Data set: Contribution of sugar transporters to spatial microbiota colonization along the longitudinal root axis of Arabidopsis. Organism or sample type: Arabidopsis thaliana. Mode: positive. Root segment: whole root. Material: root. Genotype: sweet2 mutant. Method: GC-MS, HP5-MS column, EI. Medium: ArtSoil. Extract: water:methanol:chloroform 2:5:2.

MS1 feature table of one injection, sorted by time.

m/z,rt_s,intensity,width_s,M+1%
417.0,1288,2.6e3,2,-
341.0,1288,1.8e4,2,34
503.2,1288,1.8e4,2,49
505.1,1288,6.4e3,2,39
401.0,1288,6.3e3,2,38
279.0,1288,4.3e3,2,-
399.0,1288,2.7e3,2,-
577.2,1288,2.3e3,2,51
489.1,1288,2.3e3,2,50
297.1,1296,7.3e3,2,27
138.0,1296,2.2e3,2,-
239.1,1296,6.0e3,2,23
137.0,1296,5.5e3,2,-
361.2,1296,4.8e3,3,34
159.0,1296,3.5e3,2,16
257.1,1296,3.3e3,2,24
220.1,1296,2.8e3,3,-
229.0,1296,2.1e3,3,-
357.1,1297,5.7e3,2,27
136.0,1297,2.2e3,3,-
103.0,1297,1.3e4,3,-
219.1,1297,6.8e3,3,-
189.0,1297,5.2e3,3,-
243.1,1297,3.7e3,3,-
157.0,1297,3.2e3,3,-
203.0,1297,3.1e3,3,-
197.0,1297,6.7e3,2,23
169.0,1297,4.8e3,3,-
129.0,1297,1.9e4,2,-
218.1,1297,1.5e4,2,-
319.1,1297,7.1e3,2,-
231.1,1297,4.6e3,2,-
143.0,1297,3.8e3,3,-
130.0,1297,3.6e3,3,-
259.1,1297,3.5e3,2,-
271.1,1297,3.3e3,3,31
132.0,1297,2.6e3,3,-
273.1,1297,2.3e3,2,31
171.0,1297,2.2e3,2,-
289.1,1297,9.4e3,2,28
305.1,1297,9.2e3,2,-
230.1,1297,6.3e3,2,-
293.1,1297,4.5e3,2,-
320.1,1297,3.2e3,2,-
232.0,1297,2.8e3,3,-
199.0,1297,2.6e3,2,-
155.0,1297,2.4e3,3,-
345.1,1297,2.1e3,2,-
318.1,1298,1.1e4,2,-
433.2,1298,9.7e3,2,36
233.1,1298,4.1e3,3,-
306.1,1298,3.4e3,2,-
343.1,1298,4.2e3,2,-
246.0,1298,2.2e3,2,-
81.1,1306,2.2e3,2,-
204.1,1307,1.2e4,2,-
295.1,1309,2.6e3,2,-
221.1,1310,6.5e3,2,23
158.0,1316,2.9e3,2,-
117.0,1317,1.8e4,2,14
115.0,1317,6.5e3,2,-
101.0,1317,6.0e3,2,-
251.1,1317,4.4e3,2,-
295.1,1317,4.3e3,2,30
132.0,1317,3.7e3,2,-
145.0,1317,3.6e3,2,-
159.0,1317,3.6e3,2,-
162.0,1317,3.5e3,2,-
113.0,1317,3.4e3,3,-
175.0,1317,2.8e3,2,-
181.0,1317,2.5e3,2,-
139.0,1317,2.5e3,2,-
201.0,1317,2.4e3,2,-
131.0,1317,1.9e4,2,-
319.1,1317,1.7e4,2,30
331.1,1317,1.7e4,2,32
245.1,1317,1.4e4,2,22
232.1,1317,1.4e4,2,-
229.1,1317,1.4e4,1,-
189.0,1317,1.4e4,2,-
231.1,1317,1.3e4,1,-
157.1,1317,1.1e4,2,-
293.1,1317,1.1e4,1,-
235.1,1317,1.0e4,2,-
294.1,1317,9.5e3,1,-
203.1,1317,9.3e3,1,-
236.1,1317,8.7e3,2,-
305.1,1317,8.3e3,2,-
143.0,1317,8.1e3,2,-
155.0,1317,7.7e3,2,-
230.1,1317,7.4e3,2,-
161.0,1317,6.4e3,2,-
89.0,1317,5.8e3,2,-
233.1,1317,5.7e3,2,-
241.1,1317,5.6e3,1,-
257.1,1317,5.6e3,2,-
237.1,1317,5.5e3,2,24
81.0,1317,5.3e3,6,-
252.1,1317,5.0e3,2,-
234.1,1317,4.2e3,2,-
183.0,1317,3.8e3,2,-
223.0,1317,3.8e3,2,-
291.1,1317,3.6e3,2,-
301.1,1317,3.3e3,1,32
317.1,1317,3.3e3,2,-
289.1,1317,3.2e3,1,-
345.1,1317,3.1e3,2,-
187.0,1317,3.0e3,1,-
153.0,1317,3.0e3,2,-
227.1,1317,2.8e3,2,-
215.0,1317,2.8e3,2,-
307.1,1317,2.8e3,2,-
391.1,1317,2.5e3,2,35
304.1,1317,2.5e3,2,-
116.0,1317,4.6e3,4,-
259.1,1317,4.5e3,2,28
109.0,1317,4.0e3,2,-
111.1,1317,3.3e3,20,-
323.1,1317,3.0e3,2,-
141.0,1317,2.7e3,3,-
99.0,1317,2.5e3,9,-
230.1,1319,1.5e4,2,-
293.1,1319,7.7e3,2,30
231.1,1319,6.8e3,2,-
306.1,1319,4.8e3,2,-
190.1,1319,3.3e3,2,-
304.1,1319,2.4e3,2,-
305.1,1319,1.3e4,2,-
318.1,1319,1.2e4,2,-
433.2,1319,1.1e4,2,-
265.1,1319,9.6e3,2,28
319.1,1319,9.0e3,2,-
434.2,1319,5.5e3,2,-
343.1,1319,5.1e3,3,-
320.1,1319,4.0e3,2,-
291.1,1319,3.9e3,2,-
435.2,1319,3.7e3,2,28
523.3,1319,3.3e3,1,42
307.1,1319,2.8e3,2,34
344.1,1319,2.6e3,2,-
243.1,1328,4.2e3,4,-
271.1,1328,4.4e3,2,-
354.2,1329,1.6e4,2,-
361.2,1329,1.1e4,2,36
450.2,1329,3.8e3,2,-
266.0,1329,2.7e3,2,-
267.0,1329,1.1e4,2,-
205.0,1329,6.7e3,3,-
401.0,1329,6.1e3,2,-
370.1,1329,4.7e3,2,-
339.0,1329,4.6e3,2,33
279.0,1329,4.1e3,2,-
268.0,1329,3.6e3,3,-
145.0,1329,3.5e3,2,-
235.0,1329,3.3e3,2,-
319.1,1329,2.6e3,4,-
451.2,1329,2.3e3,2,39
503.2,1329,1.4e4,2,53
369.1,1329,1.1e4,2,-
327.0,1329,8.7e3,3,-
415.1,1329,6.6e3,2,40
505.1,1329,5.0e3,2,39
325.0,1329,4.4e3,2,-
402.0,1329,2.7e3,2,-
341.0,1329,1.7e4,2,33
371.1,1329,2.9e3,2,29
399.0,1329,2.9e3,2,43
403.0,1329,2.6e3,3,41
169.0,1331,6.9e3,2,20
231.0,1331,2.1e3,5,-
315.1,1331,6.1e3,2,36
230.1,1331,4.2e3,2,-
299.0,1331,3.2e3,3,27
378.1,1345,2.4e3,2,-
361.1,1345,2.2e3,3,38
450.2,1345,2.1e3,2,38
455.4,1352,2.6e3,1,35
165.1,1353,2.5e3,1,-
295.1,1353,2.6e3,2,32
97.0,1360,4.5e3,31,-
134.0,1361,5.2e3,3,-
89.0,1364,2.2e3,22,-
264.1,1365,6.6e3,2,-
319.1,1365,2.1e3,2,-
361.2,1365,1.4e4,2,36
129.0,1365,7.0e3,3,-
169.0,1365,5.1e3,2,-
219.1,1365,4.9e3,2,-
243.1,1365,4.6e3,2,-
271.1,1365,4.2e3,2,31
232.1,1365,2.8e3,2,-
305.1,1365,2.2e3,3,-
218.1,1365,8.5e3,3,-
257.0,1365,2.4e3,2,28
279.0,1372,2.7e3,2,-
431.1,1372,7.0e3,2,36
415.0,1372,3.6e3,3,-
341.0,1372,1.2e4,3,33
295.1,1372,1.1e4,2,-
503.1,1372,9.2e3,2,42
